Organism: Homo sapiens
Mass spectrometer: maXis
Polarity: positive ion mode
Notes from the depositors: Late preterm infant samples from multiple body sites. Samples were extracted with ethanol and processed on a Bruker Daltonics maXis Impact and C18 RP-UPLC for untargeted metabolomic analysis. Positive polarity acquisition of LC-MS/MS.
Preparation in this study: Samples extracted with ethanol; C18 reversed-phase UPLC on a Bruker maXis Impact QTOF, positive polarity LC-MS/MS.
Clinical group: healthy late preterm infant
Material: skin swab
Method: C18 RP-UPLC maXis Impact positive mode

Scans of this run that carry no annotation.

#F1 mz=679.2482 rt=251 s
- ++++ (above 50% of base peak): 337.104, 365.135
- +++ (15-50%): 366.141
- ++ (4-15%): 338.105, 363.178, 365.191
- + (below 4%): 80.055, 133.084, 337.193, 361.162, 363.111, 366.189, 367.142, 369.220

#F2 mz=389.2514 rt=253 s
- ++++ (above 50% of base peak): 389.250
- ++ (4-15%): 125.095, 149.059, 227.127, 235.094, 387.232, 387.270
- + (below 4%): 155.106, 245.129, 305.074, 373.204, 387.137

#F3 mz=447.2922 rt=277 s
- ++++ (above 50% of base peak): 447.293
- +++ (15-50%): 227.128
- ++ (4-15%): 97.102, 123.080, 125.093, 151.077, 197.013, 215.024, 245.141, 261.113, 335.182, 413.219, 445.237, 445.287

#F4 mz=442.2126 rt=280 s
- ++++ (above 50% of base peak): 442.214
- +++ (15-50%): 165.094, 211.094, 233.078, 245.075, 263.082, 387.213, 439.234, 440.233
- ++ (4-15%): 127.075, 153.091, 267.121

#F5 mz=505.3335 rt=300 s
- ++++ (above 50% of base peak): 505.333
- +++ (15-50%): 503.296
- ++ (4-15%): 107.084, 111.047, 125.094, 149.095, 163.114, 181.124, 227.127, 233.075, 283.155, 297.141, 363.180, 453.241

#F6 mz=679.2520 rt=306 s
- ++++ (above 50% of base peak): 365.137
- +++ (15-50%): 337.104, 353.099, 366.139
- ++ (4-15%): 338.105, 349.199, 351.181, 351.216, 353.232, 367.140, 367.208, 387.208, 677.379
- + (below 4%): 347.190

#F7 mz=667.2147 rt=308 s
- ++++ (above 50% of base peak): 353.099
- +++ (15-50%): 337.105, 354.103
- ++ (4-15%): 337.199, 338.107
- + (below 4%): 335.185, 338.201, 339.105, 351.217, 353.157, 353.231, 355.106, 371.177, 665.387

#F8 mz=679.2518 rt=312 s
- ++++ (above 50% of base peak): 365.137
- +++ (15-50%): 337.106, 353.099, 366.139
- ++ (4-15%): 338.106, 351.209, 367.210, 677.377
- + (below 4%): 335.184, 349.197, 353.224, 354.103, 367.146, 387.203

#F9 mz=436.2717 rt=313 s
- ++++ (above 50% of base peak): 436.275
- +++ (15-50%): 125.097, 149.059, 189.118, 227.125, 433.255, 434.263, 434.326
- ++ (4-15%): 171.103, 191.108, 195.097, 233.076, 245.130

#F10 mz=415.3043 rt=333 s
- ++++ (above 50% of base peak): 415.303
- ++ (4-15%): 105.030, 413.226, 413.286
- + (below 4%): 109.098, 121.103, 189.114

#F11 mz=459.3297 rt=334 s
- ++++ (above 50% of base peak): 459.331
- ++ (4-15%): 457.310
- + (below 4%): 95.085, 123.082, 125.096, 147.116, 149.061, 187.105, 231.060, 457.251

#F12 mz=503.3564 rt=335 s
- ++++ (above 50% of base peak): 503.356
- ++ (4-15%): 501.272, 501.333
- + (below 4%): 163.115, 209.152, 389.216, 485.330

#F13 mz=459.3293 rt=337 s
- ++++ (above 50% of base peak): 459.331
- ++ (4-15%): 457.313
- + (below 4%): 97.099, 133.097, 159.120, 161.096, 457.266

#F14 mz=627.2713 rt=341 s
- ++++ (above 50% of base peak): 624.308
- +++ (15-50%): 227.128, 624.031, 625.317, 627.275
- ++ (4-15%): 133.086, 209.077, 435.204, 436.201, 438.225, 439.164, 453.182, 457.172, 623.301

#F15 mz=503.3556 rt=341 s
- ++++ (above 50% of base peak): 503.356
- +++ (15-50%): 501.341
- ++ (4-15%): 501.250, 501.288
- + (below 4%): 159.118, 163.077, 399.154, 417.149, 500.186

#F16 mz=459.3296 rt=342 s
- ++++ (above 50% of base peak): 459.330
- +++ (15-50%): 457.319

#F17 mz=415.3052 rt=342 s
- ++++ (above 50% of base peak): 415.303
- +++ (15-50%): 413.289
- ++ (4-15%): 133.099, 149.063, 155.106

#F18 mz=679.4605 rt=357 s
- ++++ (above 50% of base peak): 337.105, 365.137
- +++ (15-50%): 338.110, 366.140, 367.210, 679.462
- ++ (4-15%): 335.222, 365.195, 365.230, 367.158, 677.444
- + (below 4%): 337.234, 363.127, 368.212

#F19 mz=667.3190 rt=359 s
- ++++ (above 50% of base peak): 353.080, 369.196
- +++ (15-50%): 334.097, 351.187, 353.206, 354.083, 371.209, 373.231
- ++ (4-15%): 149.061, 355.080, 370.201, 387.207, 665.304, 667.314

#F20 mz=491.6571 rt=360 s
- ++++ (above 50% of base peak): 149.060, 334.097
- +++ (15-50%): 105.033, 475.108
- ++ (4-15%): 150.063, 197.013, 215.023, 267.055, 285.066, 335.100, 371.082, 389.092, 476.111
- + (below 4%): 179.002

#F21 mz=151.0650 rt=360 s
- ++++ (above 50% of base peak): 105.035
- +++ (15-50%): 77.038, 95.048, 106.038, 149.060
- + (below 4%): 78.042, 96.052, 107.039

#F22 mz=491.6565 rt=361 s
- ++++ (above 50% of base peak): 149.060, 334.097
- +++ (15-50%): 105.033, 475.108
- ++ (4-15%): 150.063, 197.013, 215.024, 267.055, 285.066, 335.100, 371.082, 389.092, 476.111
- + (below 4%): 179.002

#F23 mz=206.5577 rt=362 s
- ++++ (above 50% of base peak): 105.033, 179.001, 197.013
- +++ (15-50%): 95.047, 150.986
- ++ (4-15%): 77.038, 132.975, 160.992, 198.016

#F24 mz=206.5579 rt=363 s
- ++++ (above 50% of base peak): 105.034, 179.004, 197.013
- +++ (15-50%): 95.049, 150.985, 160.995
- ++ (4-15%): 77.037, 106.035, 168.996

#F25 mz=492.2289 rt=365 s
- ++++ (above 50% of base peak): 334.097
- +++ (15-50%): 105.033, 149.060, 475.108
- ++ (4-15%): 150.063, 197.013, 215.024, 267.055, 285.066, 335.100, 371.082, 389.093, 476.111
- + (below 4%): 179.003

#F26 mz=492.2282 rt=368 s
- ++++ (above 50% of base peak): 149.060, 334.098
- +++ (15-50%): 105.033, 475.108
- ++ (4-15%): 150.064, 197.013, 215.023, 267.055, 285.066, 335.101, 371.083, 389.092, 476.111
- + (below 4%): 345.068

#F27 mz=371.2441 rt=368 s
- ++++ (above 50% of base peak): 149.060
- +++ (15-50%): 97.101, 105.033, 125.095, 245.068, 263.083, 371.243
- ++ (4-15%): 109.100, 127.110, 189.114, 227.060, 227.130, 301.094, 319.110

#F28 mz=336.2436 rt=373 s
- ++++ (above 50% of base peak): 105.034, 149.060, 150.063, 215.024
- +++ (15-50%): 95.086, 151.072, 155.146, 179.004, 197.013, 243.090, 247.084, 261.100, 285.066
- ++ (4-15%): 231.093

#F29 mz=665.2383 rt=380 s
- ++++ (above 50% of base peak): 337.107, 351.122
- +++ (15-50%): 338.111, 352.126
- ++ (4-15%): 337.236, 371.212, 373.230
- + (below 4%): 247.087, 335.219, 353.126, 367.179, 369.197, 663.332, 663.371

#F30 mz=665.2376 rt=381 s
- ++++ (above 50% of base peak): 337.107, 351.123
- +++ (15-50%): 352.126
- ++ (4-15%): 338.110, 371.212
- + (below 4%): 335.222, 337.236, 339.111, 353.132, 353.198, 369.199, 373.230, 389.225, 663.421

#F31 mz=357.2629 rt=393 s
- ++++ (above 50% of base peak): 163.075, 357.263
- +++ (15-50%): 105.033
- ++ (4-15%): 164.080
- + (below 4%): 95.084, 149.060, 163.028, 215.027, 311.188, 329.205

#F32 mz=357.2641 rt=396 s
- ++++ (above 50% of base peak): 105.033, 163.076, 357.264
- ++ (4-15%): 106.036, 164.079
- + (below 4%): 121.101, 149.061, 163.025

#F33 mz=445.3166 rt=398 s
- ++++ (above 50% of base peak): 445.317
- +++ (15-50%): 443.300
- ++ (4-15%): 81.070, 105.068, 121.103, 163.077, 163.111, 177.128, 217.047, 227.129, 291.237, 331.191, 419.180

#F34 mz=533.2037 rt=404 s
- ++++ (above 50% of base peak): 105.034, 163.076, 362.130, 399.114, 503.141
- +++ (15-50%): 301.111, 504.144, 521.151
- ++ (4-15%): 164.080, 215.025, 363.132, 381.104, 400.118, 522.156

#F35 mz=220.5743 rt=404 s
- ++++ (above 50% of base peak): 105.034, 197.014, 215.024
- +++ (15-50%): 150.985, 179.004
- ++ (4-15%): 77.039, 95.050, 106.038, 117.003, 153.993, 160.990, 163.077, 168.997, 216.026

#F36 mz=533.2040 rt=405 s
- ++++ (above 50% of base peak): 105.033, 163.076, 362.130, 399.115, 503.141
- +++ (15-50%): 301.111, 504.144, 521.151
- ++ (4-15%): 149.060, 164.080, 215.024, 363.135, 381.104, 400.117

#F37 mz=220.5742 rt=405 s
- ++++ (above 50% of base peak): 105.034, 197.014, 215.024
- +++ (15-50%): 95.051, 150.984, 160.992, 168.995, 179.003
- ++ (4-15%): 77.040, 106.037, 117.000, 149.983, 216.026
- + (below 4%): 151.986

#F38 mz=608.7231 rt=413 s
- ++++ (above 50% of base peak): 605.436
- +++ (15-50%): 133.089, 606.439
- ++ (4-15%): 89.061, 121.067, 144.080, 166.094, 177.117, 247.213, 291.238, 407.219, 425.348, 451.241, 495.266

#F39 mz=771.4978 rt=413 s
- ++++ (above 50% of base peak): 133.090, 247.215
- +++ (15-50%): 89.062, 121.069, 144.081, 165.097, 166.096, 177.118, 291.242, 407.217, 451.247, 768.478, 768.986, 769.495

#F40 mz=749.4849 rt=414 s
- ++++ (above 50% of base peak): 133.090, 177.118, 247.215
- +++ (15-50%): 89.062, 144.082, 165.097, 166.096, 221.145, 291.243, 407.219, 451.247, 746.465, 746.974, 747.481

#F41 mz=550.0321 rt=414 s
- ++++ (above 50% of base peak): 121.069, 133.090
- +++ (15-50%): 89.062, 102.071, 124.085, 144.083, 165.096, 177.120, 247.215, 291.242, 407.220, 451.248, 495.273, 547.398

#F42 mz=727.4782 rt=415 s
- ++++ (above 50% of base peak): 727.468
- ++ (4-15%): 89.063, 133.091, 144.083, 177.120, 247.217, 291.246, 451.251, 724.459, 724.963, 725.467
- + (below 4%): 121.070, 166.099, 407.224

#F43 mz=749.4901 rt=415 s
- ++++ (above 50% of base peak): 749.481
- ++ (4-15%): 89.063, 133.091, 144.083, 166.098, 177.120, 247.217, 291.245, 746.472, 746.983, 747.480
- + (below 4%): 188.112, 407.224, 451.250

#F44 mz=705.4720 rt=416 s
- ++++ (above 50% of base peak): 365.153
- +++ (15-50%): 366.157
- + (below 4%): 89.063, 133.092, 163.083, 177.120, 243.111, 247.218, 291.246, 367.160, 702.443, 702.948

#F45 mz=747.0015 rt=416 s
- ++++ (above 50% of base peak): 133.092, 177.121, 247.217, 291.246
- +++ (15-50%): 89.063, 121.070, 144.083, 147.087, 166.098, 188.112, 221.150, 407.225, 451.253, 495.278

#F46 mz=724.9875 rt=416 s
- ++++ (above 50% of base peak): 133.091, 247.218, 291.246
- +++ (15-50%): 89.062, 121.070, 144.083, 165.098, 166.098, 177.120, 221.150, 365.152, 407.224, 451.252, 721.506

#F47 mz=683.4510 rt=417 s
- ++++ (above 50% of base peak): 683.442
- ++ (4-15%): 89.063, 133.092, 177.121, 247.218, 291.247, 365.155, 366.159, 680.432, 680.936
- + (below 4%): 121.071, 144.084, 451.254, 681.440

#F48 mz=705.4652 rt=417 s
- ++++ (above 50% of base peak): 365.155, 705.456
- +++ (15-50%): 366.158
- ++ (4-15%): 133.092, 177.121, 247.218, 702.448, 702.951
- + (below 4%): 89.064, 144.084, 163.083, 166.099, 291.247, 703.455

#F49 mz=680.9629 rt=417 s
- ++++ (above 50% of base peak): 365.155
- +++ (15-50%): 89.063, 133.093, 144.085, 177.121, 247.219, 291.247, 337.122, 366.158
- ++ (4-15%): 121.070, 166.098, 407.224, 451.251, 677.477

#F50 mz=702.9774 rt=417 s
- ++++ (above 50% of base peak): 365.155
- +++ (15-50%): 133.092, 177.121, 247.219, 291.248
- ++ (4-15%): 89.063, 121.071, 144.084, 163.084, 165.100, 166.100, 366.158, 407.226, 451.256

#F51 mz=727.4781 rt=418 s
- ++++ (above 50% of base peak): 727.471
- ++ (4-15%): 89.063, 133.092, 144.084, 177.121, 247.219, 291.247, 724.461, 724.966
- + (below 4%): 121.070, 166.100, 407.225, 451.252, 725.466

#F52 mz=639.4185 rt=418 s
- ++++ (above 50% of base peak): 639.413
- ++ (4-15%): 89.064, 133.093, 247.218, 636.404, 636.906
- + (below 4%): 121.070, 144.084, 177.122, 291.246, 407.224, 451.251, 495.280, 637.408

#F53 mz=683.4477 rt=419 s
- ++++ (above 50% of base peak): 683.441
- ++ (4-15%): 89.063, 133.092, 177.122, 247.218, 680.432, 680.937
- + (below 4%): 121.070, 144.083, 291.247, 365.154, 366.158, 451.254, 681.440

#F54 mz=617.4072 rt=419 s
- ++++ (above 50% of base peak): 617.399
- ++ (4-15%): 89.063, 133.092, 247.219, 614.390, 614.892, 615.393
- + (below 4%): 121.070, 144.083, 177.120, 291.249, 319.240, 451.255, 540.033

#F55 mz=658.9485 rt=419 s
- ++++ (above 50% of base peak): 133.091, 247.218, 365.155
- +++ (15-50%): 89.063, 121.070, 144.082, 147.088, 166.099, 177.120, 291.247, 366.155, 407.222, 451.253
- ++ (4-15%): 495.283

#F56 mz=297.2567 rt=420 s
- ++++ (above 50% of base peak): 169.130
- +++ (15-50%): 81.073, 95.089, 109.106, 135.123, 155.151
- ++ (4-15%): 93.074, 107.090, 127.117, 149.140, 153.135, 170.135, 251.252, 279.246

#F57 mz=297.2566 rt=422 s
- ++++ (above 50% of base peak): 169.130
- +++ (15-50%): 81.072, 95.089, 109.106, 155.151, 183.147
- ++ (4-15%): 93.073, 107.089, 121.105, 135.123, 169.167, 170.133, 251.249, 279.246

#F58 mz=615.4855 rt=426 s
- ++++ (above 50% of base peak): 319.239
- +++ (15-50%): 320.242
- + (below 4%): 89.062, 133.092, 177.119, 247.216, 291.245, 317.226, 321.244

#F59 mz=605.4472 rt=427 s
- ++++ (above 50% of base peak): 605.449
- + (below 4%): 89.062, 133.091, 144.083, 177.119, 247.216, 319.239, 365.152, 409.366, 602.233, 602.387, 602.886, 603.236, 603.390

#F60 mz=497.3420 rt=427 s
- ++++ (above 50% of base peak): 497.341
- +++ (15-50%): 494.332
- ++ (4-15%): 89.062, 133.091, 177.119, 241.227, 494.835, 495.331
- + (below 4%): 71.089, 85.105, 144.081, 242.233, 407.221, 477.320

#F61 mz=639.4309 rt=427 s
- ++++ (above 50% of base peak): 639.429
- ++ (4-15%): 133.091, 636.413
- + (below 4%): 89.062, 144.077, 177.121, 188.110, 247.217, 337.120, 341.214, 341.281, 443.372, 636.904, 637.395

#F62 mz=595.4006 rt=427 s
- ++++ (above 50% of base peak): 595.403
- ++ (4-15%): 133.092, 279.247
- + (below 4%): 89.063, 144.083, 149.066, 166.096, 177.120, 247.214, 297.257, 592.371, 592.427, 592.869, 593.378

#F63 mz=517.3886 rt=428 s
- ++++ (above 50% of base peak): 517.392
- + (below 4%): 89.061, 102.072, 121.067, 133.091, 144.082, 166.094, 177.118, 245.145, 251.092, 275.119, 289.173, 319.148, 515.341

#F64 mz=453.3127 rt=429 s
- ++++ (above 50% of base peak): 453.311
- +++ (15-50%): 450.302, 450.805, 451.306
- ++ (4-15%): 89.062, 133.091, 177.119, 241.226, 251.088, 371.229
- + (below 4%): 102.068, 233.081, 428.283, 428.795

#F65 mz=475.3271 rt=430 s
- ++++ (above 50% of base peak): 473.364
- +++ (15-50%): 475.324
- ++ (4-15%): 472.317, 472.818
- + (below 4%): 89.063, 133.091, 177.118, 251.089

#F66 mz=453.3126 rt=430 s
- ++++ (above 50% of base peak): 450.303, 453.310
- +++ (15-50%): 450.803
- ++ (4-15%): 89.062, 133.091, 241.227, 277.103, 451.307
- + (below 4%): 71.087, 177.117, 251.090, 275.123, 428.290, 451.811

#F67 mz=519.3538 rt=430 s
- ++++ (above 50% of base peak): 517.392, 519.353
- ++ (4-15%): 89.062, 133.090, 516.343, 516.844
- + (below 4%): 124.086, 144.081, 166.097, 177.119, 241.225, 289.177, 375.214, 517.292

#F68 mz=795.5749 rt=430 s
- ++++ (above 50% of base peak): 795.574
- + (below 4%): 133.090, 792.629, 793.559

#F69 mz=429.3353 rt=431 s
- ++++ (above 50% of base peak): 429.336
- + (below 4%): 89.062, 102.072, 133.093, 189.049, 205.101, 207.064, 233.078, 251.092, 277.112, 369.191, 406.273, 406.779, 427.282

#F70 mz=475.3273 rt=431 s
- ++++ (above 50% of base peak): 473.364, 475.326
- +++ (15-50%): 472.316, 472.817
- ++ (4-15%): 89.063, 133.091
- + (below 4%): 177.120, 251.091, 277.106, 333.202, 450.300, 450.810

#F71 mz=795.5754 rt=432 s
- ++++ (above 50% of base peak): 795.575
- + (below 4%): 133.090, 792.624, 793.561

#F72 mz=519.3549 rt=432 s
- ++++ (above 50% of base peak): 517.392, 519.353
- ++ (4-15%): 133.091, 516.343, 516.844
- + (below 4%): 89.063, 124.086, 144.082, 166.098, 177.120, 241.227, 251.092, 517.854

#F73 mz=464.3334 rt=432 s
- ++++ (above 50% of base peak): 89.063, 133.091, 464.327
- +++ (15-50%): 177.119, 318.218, 333.201
- ++ (4-15%): 85.105, 102.070, 111.120, 375.216, 377.232, 419.245, 433.208, 461.307

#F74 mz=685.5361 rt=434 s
- ++++ (above 50% of base peak): 133.091, 683.462
- +++ (15-50%): 89.062, 177.119
- ++ (4-15%): 85.104, 99.120, 113.136, 127.152, 131.077, 134.095, 178.125, 221.149, 271.276, 685.533

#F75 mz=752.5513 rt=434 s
- ++++ (above 50% of base peak): 752.551
- + (below 4%): 749.533

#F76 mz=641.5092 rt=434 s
- ++++ (above 50% of base peak): 89.062, 133.090, 639.433
- +++ (15-50%): 177.120
- ++ (4-15%): 85.104, 113.136, 127.151, 134.094, 221.147, 340.233, 406.273, 415.273, 459.294, 641.510

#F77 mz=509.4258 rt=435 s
- ++++ (above 50% of base peak): 507.350
- +++ (15-50%): 89.063, 133.091
- ++ (4-15%): 71.086, 85.104, 177.119, 283.186, 327.216, 333.200, 362.245
- + (below 4%): 221.145, 289.177, 340.232, 362.751

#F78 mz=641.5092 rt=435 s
- ++++ (above 50% of base peak): 133.090
- +++ (15-50%): 89.062, 177.120, 639.434
- ++ (4-15%): 85.104, 113.137, 117.094, 127.153, 134.094, 221.149, 271.277, 340.232, 459.296, 641.510

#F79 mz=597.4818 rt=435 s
- ++++ (above 50% of base peak): 89.062, 133.091, 595.405
- +++ (15-50%): 177.119
- ++ (4-15%): 85.104, 113.136, 117.096, 127.153, 134.094, 149.066, 221.149, 371.243, 381.109, 415.270

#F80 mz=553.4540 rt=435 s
- ++++ (above 50% of base peak): 89.063, 133.091, 551.377
- +++ (15-50%): 177.119
- ++ (4-15%): 71.088, 85.104, 90.068, 127.151, 134.093, 144.082, 221.146, 289.173, 327.214, 371.241

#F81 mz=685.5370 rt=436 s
- ++++ (above 50% of base peak): 133.091
- +++ (15-50%): 89.062, 177.120
- ++ (4-15%): 85.105, 113.135, 117.096, 127.153, 131.074, 134.095, 221.147, 271.275, 315.303, 683.457, 685.532

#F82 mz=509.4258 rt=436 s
- ++++ (above 50% of base peak): 89.062, 133.091, 507.350
- +++ (15-50%): 85.104, 177.119
- ++ (4-15%): 71.087, 111.122, 134.094, 221.148, 283.191, 289.172, 327.217, 333.203, 362.247

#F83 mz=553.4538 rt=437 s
- ++++ (above 50% of base peak): 89.062, 133.091, 551.378
- +++ (15-50%): 85.104, 177.120
- ++ (4-15%): 71.087, 111.119, 131.076, 134.095, 221.150, 289.176, 318.220, 327.217, 371.240

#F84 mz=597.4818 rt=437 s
- ++++ (above 50% of base peak): 133.091
- +++ (15-50%): 89.062, 177.119, 595.406
- ++ (4-15%): 71.087, 85.104, 111.121, 113.137, 117.093, 221.147, 340.229, 362.247, 415.272, 428.291

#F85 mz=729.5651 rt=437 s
- ++++ (above 50% of base peak): 133.091
- +++ (15-50%): 89.063, 177.120
- ++ (4-15%): 85.103, 113.136, 117.095, 127.153, 131.077, 134.093, 183.217, 221.147, 265.174, 271.278, 727.488

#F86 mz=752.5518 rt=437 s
- ++++ (above 50% of base peak): 751.548
- +++ (15-50%): 752.551

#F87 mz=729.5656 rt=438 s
- ++++ (above 50% of base peak): 89.063, 133.090, 177.120
- ++ (4-15%): 71.088, 85.104, 113.136, 117.095, 127.153, 131.075, 134.095, 175.103, 183.219, 221.147, 729.559

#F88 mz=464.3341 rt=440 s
- ++++ (above 50% of base peak): 89.062, 133.091
- +++ (15-50%): 85.103, 177.120
- ++ (4-15%): 71.087, 113.136, 124.084, 239.158, 274.190, 283.188, 289.175, 333.200, 377.230, 419.241

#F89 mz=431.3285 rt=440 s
- ++++ (above 50% of base peak): 429.337
- ++ (4-15%): 428.289, 428.791
- + (below 4%): 89.062, 133.091, 177.119, 251.090, 406.276, 406.779

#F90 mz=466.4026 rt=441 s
- ++++ (above 50% of base peak): 89.062, 133.090
- +++ (15-50%): 71.087, 85.104, 177.120, 283.185
- ++ (4-15%): 117.094, 151.104, 195.130, 239.159, 289.172, 333.199, 377.226, 450.379

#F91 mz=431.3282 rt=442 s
- ++++ (above 50% of base peak): 429.336
- +++ (15-50%): 428.290
- ++ (4-15%): 133.091, 428.792
- + (below 4%): 89.062, 177.122, 207.062, 233.080, 251.091, 274.192, 277.108, 321.135, 406.276, 429.793
